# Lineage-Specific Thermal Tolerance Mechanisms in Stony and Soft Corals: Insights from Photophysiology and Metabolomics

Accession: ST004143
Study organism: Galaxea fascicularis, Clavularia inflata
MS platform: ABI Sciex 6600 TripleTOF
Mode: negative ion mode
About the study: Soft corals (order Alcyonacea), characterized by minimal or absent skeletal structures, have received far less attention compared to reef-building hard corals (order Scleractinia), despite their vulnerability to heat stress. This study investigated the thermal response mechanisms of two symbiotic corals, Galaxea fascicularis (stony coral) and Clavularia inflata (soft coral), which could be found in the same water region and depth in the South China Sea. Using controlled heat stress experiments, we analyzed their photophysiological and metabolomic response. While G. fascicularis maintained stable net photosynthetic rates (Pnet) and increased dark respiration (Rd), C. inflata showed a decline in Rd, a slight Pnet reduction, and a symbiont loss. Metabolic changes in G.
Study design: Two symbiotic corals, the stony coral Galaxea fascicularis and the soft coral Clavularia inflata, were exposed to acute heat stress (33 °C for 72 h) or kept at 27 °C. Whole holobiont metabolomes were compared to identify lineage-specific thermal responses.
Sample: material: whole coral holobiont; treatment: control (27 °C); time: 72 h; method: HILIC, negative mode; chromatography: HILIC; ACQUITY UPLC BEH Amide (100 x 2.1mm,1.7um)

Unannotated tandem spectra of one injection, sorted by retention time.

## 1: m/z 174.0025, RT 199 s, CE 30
BEGIN PEAKS
61.989 <10000>
END PEAKS

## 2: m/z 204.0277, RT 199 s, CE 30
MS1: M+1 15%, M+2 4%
BEGIN PEAKS
59.014 <10000>
60.019 <4482>
61.021 <1506>
61.988 <7974>
END PEAKS

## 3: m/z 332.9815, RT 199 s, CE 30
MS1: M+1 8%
BEGIN PEAKS
59.017 <3987>
131.009 <914>
132.981 <3684>
173.012 <3152>
174.992 <5547>
217.006 <10000>
258.920 <643>
272.965 <8906>
296.967 <688>
END PEAKS

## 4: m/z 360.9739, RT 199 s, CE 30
BEGIN PEAKS
59.013 <6650>
159.031 <959>
173.013 <5171>
201.023 <1798>
202.984 <1445>
203.026 <5059>
217.001 <10000>
218.008 <1498>
END PEAKS

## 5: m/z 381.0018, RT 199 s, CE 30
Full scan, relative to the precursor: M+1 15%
BEGIN PEAKS
59.013 <3171>
217.009 <2026>
260.960 <10000>
END PEAKS

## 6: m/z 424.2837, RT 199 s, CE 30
BEGIN PEAKS
265.158 <10000>
END PEAKS

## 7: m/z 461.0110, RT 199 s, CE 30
BEGIN PEAKS
61.990 <2321>
130.088 <672>
161.015 <3364>
173.091 <775>
217.002 <4341>
220.999 <1752>
303.029 <6157>
316.986 <2098>
317.009 <4197>
318.996 <10000>
400.971 <4722>
417.210 <4814>
417.230 <1204>
431.236 <6118>
END PEAKS

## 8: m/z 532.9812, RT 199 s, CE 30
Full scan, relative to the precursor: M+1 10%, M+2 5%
BEGIN PEAKS
59.016 <835>
216.987 <400>
217.007 <8408>
374.997 <10000>
432.937 <565>
470.906 <2360>
END PEAKS

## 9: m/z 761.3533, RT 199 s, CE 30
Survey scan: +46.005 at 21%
BEGIN PEAKS
397.116 <401>
397.137 <2407>
761.351 <10000>
END PEAKS

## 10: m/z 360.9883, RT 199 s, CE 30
BEGIN PEAKS
59.014 <5962>
156.980 <510>
158.995 <513>
159.035 <513>
173.011 <3752>
175.011 <615>
201.018 <659>
202.990 <911>
203.024 <1656>
217.001 <10000>
218.007 <429>
219.008 <1333>
END PEAKS

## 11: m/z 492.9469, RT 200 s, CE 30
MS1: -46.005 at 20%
BEGIN PEAKS
59.014 <513>
61.992 <1970>
176.977 <444>
192.955 <464>
282.045 <560>
334.967 <1832>
350.934 <10000>
390.915 <1320>
390.932 <5278>
432.928 <7637>
432.948 <3472>
456.890 <713>
456.926 <713>
END PEAKS

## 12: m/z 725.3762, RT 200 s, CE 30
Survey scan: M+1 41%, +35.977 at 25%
BEGIN PEAKS
119.040 <920>
179.061 <655>
235.080 <709>
253.088 <605>
283.245 <1921>
327.234 <6577>
397.134 <10000>
397.190 <433>
415.147 <8335>
725.372 <1099>
END PEAKS

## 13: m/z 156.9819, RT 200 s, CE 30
BEGIN PEAKS
59.014 <10000>
END PEAKS

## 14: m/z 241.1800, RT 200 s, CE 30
BEGIN PEAKS
59.014 <7983>
61.989 <10000>
END PEAKS

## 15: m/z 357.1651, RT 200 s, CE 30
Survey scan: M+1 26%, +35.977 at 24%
BEGIN PEAKS
130.084 <2720>
247.143 <10000>
256.971 <2549>
END PEAKS

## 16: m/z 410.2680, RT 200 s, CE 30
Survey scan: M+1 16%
BEGIN PEAKS
78.963 <231>
140.011 <922>
410.265 <10000>
END PEAKS

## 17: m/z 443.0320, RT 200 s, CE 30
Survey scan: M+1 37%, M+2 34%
BEGIN PEAKS
159.011 <2964>
201.026 <10000>
301.015 <9180>
338.977 <4329>
END PEAKS

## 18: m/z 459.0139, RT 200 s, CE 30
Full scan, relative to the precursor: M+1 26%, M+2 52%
BEGIN PEAKS
159.015 <3516>
174.995 <527>
217.002 <5576>
298.989 <688>
301.031 <5874>
316.989 <1418>
317.009 <9219>
372.964 <10000>
END PEAKS

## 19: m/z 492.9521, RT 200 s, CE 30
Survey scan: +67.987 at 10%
BEGIN PEAKS
332.916 <1425>
334.958 <10000>
350.930 <1462>
END PEAKS

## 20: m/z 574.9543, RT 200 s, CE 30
BEGIN PEAKS
512.947 <2400>
514.918 <9614>
556.861 <10000>
556.919 <2500>
END PEAKS

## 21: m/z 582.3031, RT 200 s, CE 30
BEGIN PEAKS
283.260 <8213>
283.272 <1493>
508.333 <10000>
508.350 <2000>
508.379 <3999>
END PEAKS

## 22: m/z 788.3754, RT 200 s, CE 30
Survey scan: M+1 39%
BEGIN PEAKS
61.991 <10000>
END PEAKS

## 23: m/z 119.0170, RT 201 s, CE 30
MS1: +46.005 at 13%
BEGIN PEAKS
59.014 <10000>
END PEAKS

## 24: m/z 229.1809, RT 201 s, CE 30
BEGIN PEAKS
71.014 <10000>
END PEAKS

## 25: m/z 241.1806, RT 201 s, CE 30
BEGIN PEAKS
59.014 <10000>
61.989 <6831>
END PEAKS

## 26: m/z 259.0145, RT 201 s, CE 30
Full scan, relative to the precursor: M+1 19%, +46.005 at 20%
BEGIN PEAKS
78.923 <10000>
96.958 <4434>
138.970 <7964>
END PEAKS

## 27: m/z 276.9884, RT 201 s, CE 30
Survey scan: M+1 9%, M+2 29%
BEGIN PEAKS
61.992 <8911>
216.950 <10000>
END PEAKS

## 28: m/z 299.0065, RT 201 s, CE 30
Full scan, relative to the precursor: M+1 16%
BEGIN PEAKS
59.013 <10000>
61.989 <912>
156.980 <998>
173.013 <3047>
217.001 <2986>
223.029 <1298>
END PEAKS

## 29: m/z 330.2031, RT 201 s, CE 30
BEGIN PEAKS
130.085 <10000>
END PEAKS

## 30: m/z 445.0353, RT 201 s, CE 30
BEGIN PEAKS
161.013 <4077>
241.181 <4990>
242.178 <10000>
265.136 <5229>
302.989 <4194>
END PEAKS

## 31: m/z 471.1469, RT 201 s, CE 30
BEGIN PEAKS
59.018 <1841>
61.990 <10000>
END PEAKS

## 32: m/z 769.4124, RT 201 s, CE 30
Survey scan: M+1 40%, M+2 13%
BEGIN PEAKS
297.047 <1242>
751.393 <659>
769.403 <10000>
END PEAKS

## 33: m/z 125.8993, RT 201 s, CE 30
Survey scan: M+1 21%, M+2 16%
BEGIN PEAKS
42.001 <10000>
END PEAKS

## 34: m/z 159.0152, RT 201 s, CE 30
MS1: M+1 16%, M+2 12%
BEGIN PEAKS
59.014 <10000>
99.005 <568>
99.925 <856>
116.927 <617>
116.939 <926>
END PEAKS

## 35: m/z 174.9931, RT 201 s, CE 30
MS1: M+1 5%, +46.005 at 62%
BEGIN PEAKS
59.014 <10000>
132.979 <493>
159.032 <471>
END PEAKS

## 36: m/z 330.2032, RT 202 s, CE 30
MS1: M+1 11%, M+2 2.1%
BEGIN PEAKS
59.015 <6733>
130.090 <10000>
END PEAKS

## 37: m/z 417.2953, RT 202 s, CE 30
BEGIN PEAKS
59.008 <1825>
59.015 <1825>
59.023 <912>
102.059 <10000>
274.956 <1313>
372.964 <4587>
END PEAKS

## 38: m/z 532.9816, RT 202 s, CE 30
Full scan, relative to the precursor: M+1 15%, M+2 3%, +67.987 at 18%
BEGIN PEAKS
217.004 <10000>
374.991 <9531>
375.008 <1315>
END PEAKS

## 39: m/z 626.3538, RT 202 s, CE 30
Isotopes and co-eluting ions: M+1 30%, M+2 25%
BEGIN PEAKS
552.322 <10000>
552.347 <1379>
END PEAKS

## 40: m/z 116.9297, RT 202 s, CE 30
BEGIN PEAKS
99.928 <10000>
END PEAKS

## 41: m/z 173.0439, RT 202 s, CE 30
BEGIN PEAKS
57.036 <1434>
59.018 <2189>
83.049 <3462>
111.046 <4001>
136.940 <10000>
154.944 <2363>
END PEAKS

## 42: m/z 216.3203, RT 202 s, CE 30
BEGIN PEAKS
59.018 <10000>
END PEAKS

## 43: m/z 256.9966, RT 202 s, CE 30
BEGIN PEAKS
59.015 <10000>
END PEAKS

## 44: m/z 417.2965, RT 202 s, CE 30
BEGIN PEAKS
59.013 <6777>
102.056 <4456>
334.959 <8071>
356.986 <10000>
END PEAKS

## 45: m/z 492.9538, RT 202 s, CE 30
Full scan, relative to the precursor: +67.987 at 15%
BEGIN PEAKS
59.015 <3076>
61.991 <2522>
390.919 <6333>
432.929 <3333>
432.945 <10000>
463.265 <3447>
END PEAKS

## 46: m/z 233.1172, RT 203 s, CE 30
BEGIN PEAKS
154.944 <10000>
END PEAKS

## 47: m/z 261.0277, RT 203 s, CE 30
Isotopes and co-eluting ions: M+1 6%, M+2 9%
BEGIN PEAKS
59.017 <645>
96.960 <10000>
101.027 <3162>
157.019 <1577>
201.012 <2676>
END PEAKS

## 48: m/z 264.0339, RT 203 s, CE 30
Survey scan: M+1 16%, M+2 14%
BEGIN PEAKS
61.989 <1621>
78.033 <10000>
122.026 <5684>
END PEAKS

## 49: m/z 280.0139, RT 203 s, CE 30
BEGIN PEAKS
61.990 <9170>
78.035 <10000>
79.956 <1420>
80.961 <1906>
122.021 <3508>
250.038 <4187>
END PEAKS

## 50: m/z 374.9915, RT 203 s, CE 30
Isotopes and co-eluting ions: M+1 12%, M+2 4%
BEGIN PEAKS
59.014 <1910>
173.011 <2064>
217.003 <10000>
END PEAKS

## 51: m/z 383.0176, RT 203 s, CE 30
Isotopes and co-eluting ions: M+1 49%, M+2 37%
BEGIN PEAKS
59.016 <3914>
159.011 <4282>
201.026 <1204>
283.008 <10000>
END PEAKS
